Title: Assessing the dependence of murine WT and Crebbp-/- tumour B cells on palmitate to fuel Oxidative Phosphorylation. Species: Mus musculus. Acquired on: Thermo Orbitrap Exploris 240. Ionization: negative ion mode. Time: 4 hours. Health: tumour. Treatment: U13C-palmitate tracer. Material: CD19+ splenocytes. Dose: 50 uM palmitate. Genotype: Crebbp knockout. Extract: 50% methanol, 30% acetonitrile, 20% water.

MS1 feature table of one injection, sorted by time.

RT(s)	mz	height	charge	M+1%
497	540.200	9.3e4	1	37
497	307.115	8.1e4	-	-
497	498.147	7.6e4	1	52
497	476.165	6.1e4	-	-
497	189.040	5.1e4	-	-
497	407.089	4.8e4	-	-
497	333.125	4.2e4	-	-
497	502.160	4.1e4	-	-
497	304.115	3.8e4	-	-
497	480.178	3.7e4	-	-
497	134.037	4.7e5	-	-
497	329.112	3.2e5	1	27
497	332.122	6.1e4	-	-
497	661.238	5.9e4	-	-
497	542.206	4.7e4	-	-
497	659.231	4.6e4	-	-
497	191.056	4.6e4	-	-
498	78.959	6.8e5	-	-
498	351.094	1.9e5	1	26
498	489.143	9.9e4	1	17
498	353.100	8.9e4	-	-
498	131.046	5.6e4	-	-
498	536.166	5.4e4	-	-
498	723.266	5.4e4	-	-
498	562.182	5.0e4	-	-
498	354.104	4.3e4	-	-
498	175.061	4.1e4	-	-
499	534.160	1.0e5	1	30
499	180.952	7.6e4	-	-
499	118.952	3.9e4	-	-
499	322.037	3.6e4	-	-
500	349.120	3.4e5	1	11
500	449.107	2.2e5	-	-
500	576.213	1.4e5	1	20
500	461.113	1.4e5	-	-
500	695.244	8.4e4	-	-
500	174.947	6.3e4	-	-
500	570.173	5.9e4	-	-
500	423.030	5.2e4	-	-
500	303.072	4.9e4	-	-
